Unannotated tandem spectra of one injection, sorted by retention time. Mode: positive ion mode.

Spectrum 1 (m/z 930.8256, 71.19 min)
strong (>30%): 95.084 109.100 184.070 602.512 603.520 604.528 605.535 630.544 631.549
medium (5-30%): 93.069 96.088 97.100 111.115 121.100 123.115 135.115 137.132 149.130 192.247 199.046 265.248 266.251 292.267 488.245 595.341 629.542 632.557 633.564

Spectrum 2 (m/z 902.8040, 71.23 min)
strong (>30%): 603.526
medium (5-30%): 95.084 97.100 109.100 121.100 135.115 247.239 265.249 575.495 577.510 601.512 605.541 629.541
weak (<5%): 111.115 123.115 137.131 149.130 151.146 163.146 339.284 631.555

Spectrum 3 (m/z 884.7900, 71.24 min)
strong (>30%): 184.071
medium (5-30%): 185.074
weak (<5%): 124.998 186.075

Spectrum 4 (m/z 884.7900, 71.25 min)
strong (>30%): 600.650 601.657 602.652 603.660 626.572 627.728
medium (5-30%): 327.300 572.760 573.678 578.659 579.718 599.594 604.862 628.718 629.638 645.625 811.945 856.947 865.925 866.920
weak (<5%): 184.117 317.140 321.376 527.611 598.657 674.197 715.376 868.141

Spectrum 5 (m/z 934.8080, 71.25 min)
strong (>30%): 184.071
medium (5-30%): 311.290 624.499 630.539 651.520 652.523
weak (<5%): 95.085 100.111 124.997 285.738 322.343 361.397 459.250 550.012 602.517 603.523 626.510 629.537 632.560 653.538 654.547 811.781

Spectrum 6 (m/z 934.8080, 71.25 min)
strong (>30%): 625.690 651.535 652.569 653.655
medium (5-30%): 589.684 599.626 623.594 624.670 626.693 629.766 650.929 654.626 917.871
weak (<5%): 585.820 601.500 602.461 604.629 630.636 635.635 649.497 677.696 795.904

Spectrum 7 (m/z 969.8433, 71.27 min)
strong (>30%): 951.172 952.046
medium (5-30%): 279.263 570.425 597.446 619.948 623.617 636.582 637.639 642.936 672.603 681.603 687.520 701.728 711.746 763.637 803.130 855.888 872.006 882.541 909.990 913.142 923.964 925.804 929.515 933.966 940.438 953.047

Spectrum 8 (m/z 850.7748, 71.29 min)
strong (>30%): 551.617 577.553
medium (5-30%): 549.593 578.673 579.710 605.672 833.986
weak (<5%): 597.654 633.750

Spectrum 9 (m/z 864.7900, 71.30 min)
strong (>30%): 565.511 577.511 591.526
medium (5-30%): 95.084 97.100 109.100 111.115 123.115 135.115 137.131 239.233 265.249 537.479 563.494 605.541
weak (<5%): 121.100 125.131 149.130 151.146 165.161 184.071 247.239 313.269 327.285 339.284 549.480 551.502 593.537

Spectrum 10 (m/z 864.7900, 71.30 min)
strong (>30%): 565.629 577.603 591.599 847.837
medium (5-30%): 297.336 537.664 566.819 582.596 594.559 619.767 838.030
weak (<5%): 275.289 563.597 578.377 583.671 584.560 585.571 586.706 589.537 593.687

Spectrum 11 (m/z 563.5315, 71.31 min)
strong (>30%): 95.084 97.100 109.100 111.115 563.536
medium (5-30%): 93.068 107.084 121.100 123.115 125.131 135.115 137.130 149.130 163.145 247.237 265.249 323.289
weak (<5%): 99.116 111.079 113.133 128.015 139.110 151.146 153.029 153.124 177.161 251.014 311.197

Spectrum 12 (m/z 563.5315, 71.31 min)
strong (>30%): 225.110 263.236 281.173 289.308 307.253 323.336
medium (5-30%): 121.090 126.994 135.121 137.102 141.138 151.118 155.124 163.213 165.126 169.200 177.145 179.115 183.120 205.161 219.226 239.169 265.295 282.080 297.327 321.326
weak (<5%): 149.119 221.119

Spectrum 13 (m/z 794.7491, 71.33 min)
strong (>30%): 183.992 549.615
medium (5-30%): 264.098 335.100 345.344 422.676 500.606 521.596 523.491 538.477 551.657 576.693 577.728 614.628 617.008 653.612 668.856 670.840 682.779 696.474 735.777 737.107 763.901 765.868 767.070 771.973 776.857 777.895

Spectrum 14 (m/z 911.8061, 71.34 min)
strong (>30%): 95.084 97.100 109.100 121.100 123.115 135.115 184.071 289.248 339.285 555.504 573.516 627.526 629.542 655.556
medium (5-30%): 93.069 107.084 111.115 137.131 149.130 163.146 265.251 341.300 545.484 553.489 571.501 599.535 601.506 893.777

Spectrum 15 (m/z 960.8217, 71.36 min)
strong (>30%): 95.084 100.111 121.897 144.975 155.982 157.812 158.933 184.071 271.089 308.035 311.288 383.815 439.229 571.158 656.551 678.546 896.812
medium (5-30%): 96.881 109.097 224.113 256.866

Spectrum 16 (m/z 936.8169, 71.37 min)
strong (>30%): 184.071
medium (5-30%): 158.181 185.076 258.093 283.259 311.290 313.249 369.386 417.758 448.049 455.892 504.954 570.448 665.715 682.554 722.067 798.482
weak (<5%): 257.830 467.712

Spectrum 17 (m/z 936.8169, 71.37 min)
strong (>30%): 590.657 652.563 653.581 919.867
medium (5-30%): 313.227 589.650 591.744 599.698 601.582 603.497 614.789 623.483 624.715 625.725 626.572 627.624 628.538 629.580 630.633 633.762 637.650 651.572 654.621 655.624 657.699 678.646 680.766 918.707

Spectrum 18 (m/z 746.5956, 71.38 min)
strong (>30%): 183.990
medium (5-30%): 727.874 728.929
weak (<5%): 184.883 508.460 547.478 605.500 703.477

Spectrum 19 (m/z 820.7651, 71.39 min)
strong (>30%): 184.071 489.528 505.875 552.497 567.452 580.671 639.293 675.702 696.735 761.909 789.027 789.955 802.823 804.307 818.666
medium (5-30%): 225.894 265.199 271.954 523.456 617.574 653.020 674.955 682.615 778.493

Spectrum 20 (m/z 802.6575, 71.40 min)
strong (>30%): 184.055
medium (5-30%): 784.890
weak (<5%): 661.855 690.828 729.299 740.996 759.899 766.888 774.680 785.585 794.371

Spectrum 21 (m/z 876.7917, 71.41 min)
strong (>30%): 575.494 577.510 579.526 603.525
medium (5-30%): 95.084 97.100 109.100 121.099 123.115 135.115 137.130 239.233 263.233 265.249 313.268 551.494 605.542
weak (<5%): 93.069 111.116 149.130 151.146 165.162 184.071 245.221 247.238 339.284 341.302 549.478

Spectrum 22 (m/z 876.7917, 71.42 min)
strong (>30%): 575.524 577.557 579.601 603.712
medium (5-30%): 551.556 605.699 859.884
weak (<5%): 313.250 549.680 859.206

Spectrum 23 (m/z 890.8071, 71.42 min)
strong (>30%): 578.515 591.526 592.529 618.545
medium (5-30%): 95.084 97.100 109.100 111.115 121.100 123.115 135.115 137.131 149.130 247.239 265.249 266.253 279.264 311.232 563.490 564.499 577.511 590.517 603.526 604.529 606.545 617.542
weak (<5%): 239.234 280.269

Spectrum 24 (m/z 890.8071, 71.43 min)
strong (>30%): 578.555 591.629 592.597 618.652 874.867
medium (5-30%): 563.547 564.610 577.645 590.582 603.681 604.579 605.594 606.673 609.664 617.688 632.653
weak (<5%): 589.555 635.562 649.520 856.905

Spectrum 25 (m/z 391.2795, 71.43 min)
strong (>30%): 373.288
medium (5-30%): 132.874 205.089 226.014 265.175 286.005 333.088 349.190 355.280

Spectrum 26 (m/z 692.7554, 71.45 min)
strong (>30%): 183.970 675.727
medium (5-30%): 325.229 505.502 674.553 676.550
weak (<5%): 167.169 309.304 551.683 622.697 632.808 634.901

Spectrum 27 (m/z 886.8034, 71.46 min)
strong (>30%): 601.483 602.627 603.628 629.645 630.625 868.905 869.923
medium (5-30%): 342.365 527.618 528.604 537.748 539.644 545.577 546.542 564.686 573.557 574.544 579.724 580.762 587.667 600.503 604.655 613.427 617.112 631.496 658.099 686.843 802.866

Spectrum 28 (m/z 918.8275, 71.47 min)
strong (>30%): 95.084 604.530 605.532 618.544 619.548
medium (5-30%): 96.088 97.100 107.084 109.100 110.103 111.115 121.100 122.103 123.115 135.115 136.118 149.130 184.071 265.249 266.252 279.265 280.268 590.514 591.517 603.526 617.541 632.559 633.564

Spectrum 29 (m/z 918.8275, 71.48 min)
strong (>30%): 589.685 590.672 604.619 605.631 618.595 619.684 633.706 637.714 648.647 900.672 901.796
medium (5-30%): 311.253 312.363 398.070 494.493 564.815 574.912 582.542 591.598 593.609 603.597 617.734 632.706 635.651 636.626 653.724 677.792 860.672

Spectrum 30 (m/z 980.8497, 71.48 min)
strong (>30%): 95.084 109.100 121.100 135.115 603.526 681.572 683.587
medium (5-30%): 91.053 93.069 97.100 105.069 107.084 119.084 123.115 133.099 137.131 149.130 161.130 163.146 265.249 339.285 343.294 599.495 601.512 631.556 653.540 655.558 657.571

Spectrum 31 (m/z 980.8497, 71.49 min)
strong (>30%): 681.632 963.885
medium (5-30%): 603.688 631.574 653.654 655.640 683.596
weak (<5%): 599.621 601.630 625.630 627.594 629.632 633.663 634.616 635.631 657.667 707.745 945.955

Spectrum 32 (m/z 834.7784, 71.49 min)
strong (>30%): 184.071
medium (5-30%): 185.074 186.075 400.993
weak (<5%): 106.848 112.044 132.895 133.084 146.172 151.097 170.975 235.104 549.461 740.568 768.188 803.660

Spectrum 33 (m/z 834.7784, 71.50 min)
strong (>30%): 185.012 535.671 549.676 551.631 563.900 576.578 589.577 710.693 748.526 803.089 816.916 817.891
medium (5-30%): 384.461 496.470 502.589 527.271 538.406 561.831 577.704 580.866 583.429 607.543 637.522 716.021 778.743 799.731 803.865 814.364

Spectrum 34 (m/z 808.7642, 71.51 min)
strong (>30%): 448.467 535.655 583.488 749.530 790.822 791.657
medium (5-30%): 333.262 411.175 422.173 440.266 463.099 495.507 499.518 523.658 525.688 534.442 537.615 553.369 565.610 590.075 591.708 610.703 625.623 628.719 646.997 723.815 738.719 792.322

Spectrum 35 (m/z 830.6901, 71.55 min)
strong (>30%): 184.098 577.375 578.624
medium (5-30%): 172.081 184.842 282.232 391.893 490.347 530.997 570.956 626.871 807.889 813.456
weak (<5%): 263.245

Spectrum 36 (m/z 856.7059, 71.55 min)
strong (>30%): 184.210 544.600 550.625 715.865 840.212
medium (5-30%): 275.225 281.270 358.265 372.349 517.609 524.717 573.229 577.693 602.621 627.204 628.642 646.769 798.767 809.473 810.776 838.887

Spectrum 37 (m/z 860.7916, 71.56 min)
strong (>30%): 250.047 444.768 602.732 806.131 824.343 843.010 845.188 851.922
medium (5-30%): 184.029 241.186 453.468 474.474 608.343 614.635 833.193

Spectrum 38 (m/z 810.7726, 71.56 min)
strong (>30%): 184.070
medium (5-30%): 282.280 301.040 305.166 634.131
weak (<5%): 110.064 164.868 215.147 290.947 332.746 411.353 444.103 468.947

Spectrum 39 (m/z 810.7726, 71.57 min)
strong (>30%): 537.550 551.627 751.603 793.694
medium (5-30%): 183.992 509.668 511.689 523.497 524.839 535.576 536.533 564.513 565.646 579.558 630.651 716.411 737.116 752.758 792.764
weak (<5%): 353.377 502.813 538.652 539.621 555.538 648.776 712.651 791.708 794.466

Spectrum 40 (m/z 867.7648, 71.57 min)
strong (>30%): 313.248
medium (5-30%): 95.084 97.100 109.100 117.068 119.084 121.100 123.115 131.084 133.099 135.115 145.099 159.115 171.114 173.130 175.145 184.070 187.146 189.161 199.145 201.161 203.177 215.176 269.222 285.255 287.233 295.238 867.758

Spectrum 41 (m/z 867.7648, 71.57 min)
strong (>30%): 537.560 611.667
medium (5-30%): 313.312 538.524 551.552 563.624 585.575 610.730 625.614 627.552 849.964
weak (<5%): 213.211 235.253 287.312 297.260 369.200 371.308 445.440 533.488 539.450 565.713 613.711 626.479 731.989 779.690 783.771 841.172 851.647

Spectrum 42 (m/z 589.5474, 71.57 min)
strong (>30%): 95.084 97.100 111.116
medium (5-30%): 93.069 107.084 109.100 121.100 123.115 125.131 135.115 137.131 149.130 265.249
weak (<5%): 151.146 163.146 165.162 177.161 191.176 247.239 307.296 323.291

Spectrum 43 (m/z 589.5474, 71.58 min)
strong (>30%): 289.274 307.269
medium (5-30%): 135.152 149.152 151.117 163.068 177.166 233.219 247.267 251.218 265.191 308.342 321.386 323.330 339.307 515.681 533.737
weak (<5%): 165.157 179.189 191.206 223.272 249.256 266.321 309.350 319.308 335.327 447.731 571.660

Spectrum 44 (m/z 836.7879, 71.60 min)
strong (>30%): 537.491 551.585 563.599 819.904
medium (5-30%): 183.998 535.509 536.695 539.606 549.503 562.796 564.741 565.646 577.514 579.671 590.687 591.627 697.827 776.912 777.711 801.395 818.804
weak (<5%): 509.589 524.177 554.579 566.414 634.260 696.656 820.751

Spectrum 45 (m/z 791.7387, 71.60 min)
strong (>30%): 184.071 229.213 257.243
medium (5-30%): 95.084 97.100 111.115 185.074 215.076 229.965 431.904 477.061 508.396 551.811 707.431
weak (<5%): 115.089

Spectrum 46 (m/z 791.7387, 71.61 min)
strong (>30%): 535.527 563.579
medium (5-30%): 509.535 523.529
weak (<5%): 479.565 536.767 537.611 549.521

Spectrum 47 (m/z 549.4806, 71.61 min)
strong (>30%): 95.084 97.100 109.100 121.100 135.115 549.480
medium (5-30%): 93.069 107.084 111.116 123.115 137.131 149.131 151.146 211.202 219.208 237.218 239.233 247.239 265.249
weak (<5%): 99.079 111.079 125.131 139.110 153.125 163.146 165.161 193.192 313.271

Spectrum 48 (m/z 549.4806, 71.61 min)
strong (>30%): 211.150 237.238 239.296 265.202 313.239
medium (5-30%): 121.138 123.128 135.102 137.075 149.152 151.132 163.166 219.239 221.173 238.280 247.208 285.237 293.344 295.264 493.550
weak (<5%): 125.147 165.120 177.145 193.151 205.081 311.317 506.879

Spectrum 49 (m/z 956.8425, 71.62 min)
strong (>30%): 91.053 93.069 95.084 97.100 105.069 109.100 119.084 121.100 135.115 203.177 316.268 605.541 606.545 607.550 654.544 655.549 656.561 657.565
medium (5-30%): 107.084 110.103 123.115 131.084 133.100 147.115 204.180 265.250 315.265 629.538

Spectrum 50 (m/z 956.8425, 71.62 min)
strong (>30%): 939.870
medium (5-30%): 605.579 606.559 607.604 654.597 655.591 656.609 657.656 939.131
weak (<5%): 574.523 629.659 631.630 632.724 633.748 653.652 659.740 682.726 683.573 921.927 938.247

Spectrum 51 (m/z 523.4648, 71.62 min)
strong (>30%): 95.084 109.100 123.115
medium (5-30%): 97.100 111.115 137.131 211.203 523.462
weak (<5%): 93.069 151.147 193.191 224.975 239.233

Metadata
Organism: Homo sapiens
MS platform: LTQ Orbitrap Velos
Material: cultured lung cells, lipid extract
Extract: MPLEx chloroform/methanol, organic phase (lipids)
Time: 7 h
Treatment: pandemic H1N1 influenza virus (Cal04)
Strain: Calu-3
Method: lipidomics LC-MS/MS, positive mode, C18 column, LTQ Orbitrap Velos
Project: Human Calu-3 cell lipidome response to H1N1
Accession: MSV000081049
